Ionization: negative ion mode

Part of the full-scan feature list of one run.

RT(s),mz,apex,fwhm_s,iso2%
277,677.086,3.9e2,3,-
277,1155.335,3.9e2,3,-
278,651.266,1.3e2,3,-
279,635.277,1.5e2,3,-
279,385.123,8.6e1,3,-
280,565.197,3.1e2,4,-
281,607.172,9.1e1,3,-
282,521.206,2.4e2,4,-
282,329.143,1.8e2,3,-
283,329.148,1.5e2,4,-
285,454.025,8.6e1,4,-
288,533.169,2.5e2,4,-
288,353.109,1.2e2,2,-
288,341.109,1.2e2,4,-
289,389.131,2.3e2,4,-
289,505.135,7.8e1,4,-
289,753.221,7.7e1,4,-
289,193.054,7.6e1,4,-
293,510.197,1.5e2,3,-
293,505.143,1.1e2,4,-
293,395.015,9.2e1,2,-
293,485.003,7.9e1,5,-
294,732.066,2.6e3,4,20
294,223.045,2.3e3,2,-
294,339.075,1.3e3,3,-
294,164.046,8.9e2,4,-
294,224.069,8.6e2,4,-
294,703.115,6.6e2,4,13
294,223.421,6.3e2,2,-
294,439.002,4.9e2,5,13
294,208.040,4.6e2,4,-
294,179.073,4.0e2,5,-
294,223.292,3.5e2,2,-
294,223.519,3.3e2,3,-
294,1073.158,1.9e2,4,63
294,165.056,1.4e2,4,-
294,649.186,1.3e2,5,-
294,800.114,1.0e2,4,-
294,209.049,8.8e1,4,-
294,163.043,8.0e1,4,-
294,1041.184,7.8e1,4,-
294,239.067,7.6e1,4,-
295,677.138,2.8e3,4,-
295,133.016,6.6e2,4,-
295,730.057,4.6e2,7,-
295,731.065,4.2e2,5,-
295,735.079,4.0e2,4,36
295,701.131,3.9e2,3,-
295,115.006,3.4e2,4,-
295,517.139,2.0e2,4,-
295,225.068,2.0e2,4,-
295,149.027,1.8e2,4,-
295,401.128,1.5e2,3,-
295,717.104,1.3e2,5,-
295,445.119,1.2e2,3,-
295,1071.135,1.2e2,3,-
295,166.066,8.3e1,4,-
295,1072.155,7.8e1,3,-
295,427.105,4.6e2,5,-
295,222.057,2.0e2,4,-
295,702.119,1.5e2,5,-
295,401.135,1.4e2,5,-
295,561.130,1.2e2,4,-
295,1070.134,8.8e1,5,-
296,665.142,8.4e1,4,-
296,456.009,1.3e2,7,-
297,483.999,2.9e2,6,-
298,577.163,1.7e2,4,-
299,533.172,1.4e2,4,-
299,421.998,8.5e1,8,-
299,797.329,7.8e1,4,-
304,357.140,2.0e2,4,8
304,519.191,1.4e2,3,13
308,416.109,1.1e2,3,-
309,469.212,2.1e2,4,-
312,235.103,1.0e2,3,-
312,439.164,9.3e1,4,-
316,577.159,8.6e1,5,-
317,501.167,9.0e1,3,-
317,500.160,8.3e1,5,-
318,462.091,2.4e3,4,-
318,463.100,6.0e2,3,-
318,464.092,5.0e2,3,-
318,478.091,9.8e2,4,-
318,464.096,5.4e2,4,-
318,480.093,1.7e2,4,-
319,419.143,1.1e2,3,-
321,235.102,8.8e1,3,-
325,500.162,1.3e2,4,-
326,419.100,8.0e1,4,-
326,591.172,2.4e3,4,9
326,736.099,1.6e2,5,19
326,691.102,1.3e2,4,-
327,690.098,8.2e1,5,-
342,543.176,8.7e1,4,-
344,508.108,8.8e1,5,-
345,508.101,9.8e1,5,-
346,591.171,3.2e3,5,9
346,592.182,1.0e3,6,6
346,223.066,1.3e2,5,-
346,736.101,3.1e2,5,14
346,367.108,1.6e2,5,-
346,691.101,1.5e2,5,45
347,807.305,8.0e1,5,-
357,519.326,7.5e1,8,-
361,478.109,2.1e3,5,-
361,477.106,2.0e3,4,-
361,493.112,4.3e2,7,-
361,479.120,3.7e2,6,-
361,575.031,3.7e2,5,-
361,480.114,1.9e2,5,-
361,476.637,1.6e2,3,-
361,953.232,1.3e2,4,-
361,547.042,8.1e1,6,-
361,556.071,8.0e1,5,-
362,476.085,4.6e3,4,-
363,492.104,1.7e3,7,-
363,494.108,3.7e2,7,11
363,591.026,7.7e1,7,-
373,591.175,3.0e2,9,-
378,519.320,1.1e2,7,-
410,444.140,1.1e2,9,-
537,530.092,3.0e2,16,-
545,236.108,7.6e1,8,-
572,115.923,7.5e1,81,-
604,675.369,1.1e2,6,-
604,675.364,8.5e1,30,-
688,115.923,1.1e2,126,-
812,485.289,1.1e2,46,-
899,805.483,9.0e1,6,-
906,619.261,1.2e2,8,-
908,759.480,8.8e1,4,-
911,117.930,9.8e1,19,-
914,395.264,2.3e2,7,-
915,216.858,7.5e1,37,-
921,760.489,9.1e1,5,-
921,759.476,1.8e2,6,-
922,591.262,8.0e1,7,-
923,144.926,8.5e1,106,-
927,116.927,4.5e2,148,-
927,117.930,1.2e2,66,-
928,791.502,2.8e2,4,-
932,479.377,1.5e2,9,-
932,759.476,8.1e1,5,-
938,199.855,1.2e2,44,-
940,381.285,1.4e2,4,-
940,791.498,9.4e1,6,-
940,791.507,1.0e2,4,-
941,627.445,1.4e2,11,-
950,355.165,7.5e1,4,-
952,409.279,1.6e2,5,-
957,451.337,8.1e1,13,-
958,453.341,1.2e2,5,-
959,467.323,8.6e1,4,-
961,199.855,1.3e2,36,-
963,1106.866,9.5e1,4,-
964,409.279,1.4e2,5,-
969,200.861,1.8e2,50,-
970,451.336,9.2e1,8,-
973,481.334,1.9e2,5,7
973,655.512,1.7e2,13,-
975,465.343,8.3e1,32,-
976,451.336,1.0e2,8,-
978,1120.857,9.7e1,16,-
981,465.338,9.8e1,5,-
981,627.449,9.3e1,7,-
981,636.257,1.4e2,4,-
981,671.270,8.5e1,4,-
981,685.250,8.5e1,4,-
981,635.259,8.3e1,3,-
982,605.278,1.3e3,3,13
982,653.264,2.6e2,4,-
982,638.268,1.4e2,3,-
982,636.266,1.2e2,5,-
982,655.271,1.0e2,3,-
982,673.271,8.0e1,3,-
982,621.270,7.9e1,3,-
982,687.270,7.7e1,3,-
983,683.508,1.5e3,12,15
985,953.552,7.8e2,4,17
985,907.549,1.9e2,4,24
985,881.493,1.7e2,5,-
985,841.455,1.2e2,3,25
985,847.433,8.4e1,4,-
986,465.343,9.1e1,11,-
987,423.329,2.2e2,4,-
987,1133.861,9.2e1,5,-
988,495.317,1.8e2,5,-
989,200.860,1.3e2,10,-
990,1134.863,9.3e1,12,-
992,1120.845,1.6e2,5,-
992,1147.885,9.5e1,3,-
992,573.438,1.3e3,15,-
994,572.429,3.0e3,16,-
994,574.443,3.4e2,15,11
994,613.464,1.4e2,12,-
994,614.475,7.7e1,4,-
995,1134.850,1.2e2,8,-
996,451.317,2.4e3,3,-
996,452.328,9.8e2,4,-
997,200.861,1.1e2,9,-
998,467.355,2.5e2,4,-
998,711.504,1.4e2,11,-
1001,1149.879,8.0e1,6,-
1002,1033.778,1.1e2,17,-
1002,1108.873,9.3e1,9,-
1002,1092.848,9.5e1,13,-
1005,1034.776,9.0e1,6,-
1007,1149.862,9.1e1,12,-
1007,889.690,7.8e1,3,-
1008,915.677,7.7e1,6,-
1010,986.798,7.7e1,6,-
1011,901.680,7.5e2,24,28
1011,887.695,3.4e2,26,30
1011,465.342,2.0e2,21,-
1011,1149.872,1.4e2,13,-
1011,671.507,9.4e1,7,-
1011,685.511,7.7e1,3,-
1012,873.670,1.1e2,4,-
1012,997.797,8.6e1,7,-
1012,1134.859,2.6e2,18,-
1012,1091.841,1.6e2,6,-
1013,1136.867,7.9e1,13,-
1013,697.511,2.0e2,7,-
1015,438.353,4.3e2,5,-
1015,437.344,1.3e3,4,7
1015,915.695,1.0e2,6,-
1015,481.356,7.8e1,5,-
1015,1150.855,7.5e1,6,-
1019,1538.015,1.4e2,3,64
1020,792.500,4.8e3,4,7
1020,719.438,1.5e3,4,14
1020,679.408,1.1e3,4,-
1020,745.492,7.0e2,4,16
1020,639.377,2.4e2,4,-
1020,808.487,2.1e2,4,-
1020,1492.000,1.5e2,3,-
1020,845.426,1.1e2,4,-
1020,837.509,1.1e2,4,-
1020,685.384,6.8e2,4,12
1020,781.469,1.7e2,4,-
1021,782.458,1.0e2,4,-
1021,783.459,8.6e1,5,-
1021,112.988,1.4e2,94,-
1021,1136.857,1.2e2,20,-
1022,571.384,1.5e2,4,-
1022,1077.803,9.8e1,15,-
1022,1147.871,4.0e2,54,50
1022,1033.773,3.3e2,35,43
1022,697.505,2.4e2,8,-
1022,915.687,2.1e2,4,43
1022,669.516,2.0e2,15,-
1022,966.806,1.8e2,6,-
1022,935.583,1.8e2,6,25
1022,873.679,1.4e2,16,-
1022,986.809,1.3e2,20,-
1022,495.346,1.1e2,4,-
1022,1000.811,9.6e1,18,-
1022,1117.843,9.5e1,9,-
1022,725.525,9.5e1,5,-
1022,627.451,9.1e1,4,-
1022,1047.783,8.7e1,16,108
1022,1103.839,8.7e1,16,-
1023,1105.864,1.9e3,51,34
1023,1119.849,1.2e3,50,43
1023,981.586,7.0e2,6,-
1023,1135.864,2.8e2,49,-
1023,1091.850,2.3e2,40,45
1023,979.779,1.5e2,51,-
1023,1195.877,1.5e2,48,-
1023,815.606,1.5e2,5,-
1023,1137.854,1.1e2,8,-
1023,805.619,1.1e2,9,-
1023,997.801,1.0e2,20,-
1023,1123.851,9.8e1,3,-
1023,574.445,9.3e1,5,-
1023,1049.585,9.2e1,8,-
1023,987.799,8.8e1,4,-
1023,1109.852,8.7e1,13,-
1023,565.261,8.4e1,4,-
1023,1162.866,8.0e1,19,52
1023,909.731,8.0e1,6,-
1023,115.918,5.2e2,179,-
1023,585.365,2.6e2,3,-
1023,983.593,1.4e2,6,-
1023,929.694,8.9e1,20,-
1023,1011.796,7.7e1,17,-
1023,1131.850,7.6e1,18,-
1024,466.341,1.9e3,4,5
1024,1122.860,1.9e2,26,-
1025,479.321,1.1e3,4,11
1025,100.934,3.1e2,168,-
1025,869.499,9.8e1,9,-
1027,699.504,3.3e2,5,16
1027,677.430,1.0e2,4,-
1027,1093.846,7.7e1,6,-
1028,859.594,1.0e2,10,-
1028,697.517,3.7e2,8,-
1028,903.691,9.3e1,5,-
1028,1197.905,8.3e1,13,-
1029,585.375,8.3e1,6,-
1030,571.388,1.5e2,4,-
1031,481.334,2.0e2,3,-
1031,966.803,1.8e2,16,-
1031,1093.857,9.9e1,4,-
1031,200.861,7.7e1,31,-
1031,1150.886,7.7e1,7,-
1032,481.339,2.1e2,3,-
1032,451.351,1.5e3,4,-
1032,980.780,7.5e1,22,-
1033,599.385,9.5e1,4,-
1034,1049.781,7.6e1,4,-
1034,1109.879,7.5e1,6,-
1035,117.927,7.9e1,17,-
1035,1137.847,7.5e1,7,-
1036,479.344,4.6e2,4,-
1037,805.627,9.7e1,7,-
1039,669.525,1.7e3,8,15
1039,1077.804,8.6e1,10,-
1039,769.445,8.5e1,4,-
1041,527.450,1.5e2,13,-
1041,1137.858,8.4e1,6,-
1041,1093.833,8.4e1,4,-
1042,967.797,8.1e1,17,-
1043,1049.788,9.6e1,13,-
1043,1122.860,2.1e2,32,-
1044,134.898,9.8e1,34,-
1044,1035.781,1.1e2,17,-
1045,683.508,2.2e2,8,-
1047,793.514,2.9e2,3,-
1047,698.519,2.0e2,9,-
1047,684.513,1.2e2,7,-
1047,697.517,4.5e2,8,21
1047,915.681,1.1e2,4,-
1048,641.494,1.0e2,7,-
1049,1035.770,1.0e2,5,-
1050,819.528,1.9e3,3,16
1050,747.472,4.2e2,4,15
1050,707.440,2.9e2,3,-
1050,713.419,2.2e2,3,-
1050,773.528,1.2e2,3,-
1050,667.411,1.2e2,3,-
1050,1123.847,8.9e1,7,-
1051,683.505,2.3e2,22,-
1051,1149.884,1.3e2,5,-
1051,573.447,9.8e1,4,-
1051,1136.863,1.3e2,6,-
1053,465.352,5.1e2,4,-
1054,1035.790,8.2e1,3,-
1054,1077.806,7.7e1,10,-
1054,699.504,7.5e1,4,-
1054,1195.866,1.1e2,4,-
1056,967.794,1.1e2,6,-
1056,214.838,8.4e1,3,-
1056,114.938,2.5e2,6,-
1056,203.874,1.4e2,5,-
1056,205.872,1.3e2,6,-
1058,669.495,1.3e3,6,14
1058,465.345,3.0e2,13,-
1058,1000.815,9.3e1,13,-
1058,691.489,8.5e1,5,-
1058,1122.873,1.6e2,4,-
1058,1109.866,7.7e1,5,-
1059,1104.853,9.0e1,10,-
1059,1195.889,8.8e1,3,-
1059,713.520,8.3e1,6,-
1059,965.800,4.7e2,25,-
1059,685.522,3.8e2,7,16
1059,573.437,1.3e2,15,-
1059,1150.867,7.7e1,11,-
1060,1108.876,2.1e2,23,-
1060,1093.849,1.3e2,30,-
1060,1064.794,8.3e1,21,-
1060,1117.847,8.2e1,13,-
1060,980.789,9.1e1,14,-
1061,572.435,2.7e2,35,-
1061,1077.806,8.8e1,7,-
1061,997.792,7.5e1,8,-
1062,529.430,6.0e2,7,10
1062,1091.848,2.8e2,22,-
1062,901.681,1.7e2,31,-
1062,917.672,1.4e2,14,-
1062,1035.772,8.6e1,11,-
1062,1048.792,8.3e1,8,-
1062,885.681,3.2e2,12,75
1062,985.805,2.1e2,29,-
1062,1103.843,9.2e1,10,-
1062,1161.858,8.5e1,9,-
1063,967.807,1.3e2,8,-
1063,915.668,3.1e2,13,-
1063,647.418,8.2e1,4,-
1064,1049.798,1.7e2,19,-
1064,1063.797,9.9e1,42,-
1064,888.679,1.3e2,12,-
1064,1136.866,1.2e2,16,-
1065,697.485,2.8e3,5,16
1066,1133.857,5.9e2,49,-
1066,797.415,2.0e2,5,22
1066,719.471,1.7e2,6,-
1066,613.431,2.9e2,7,-
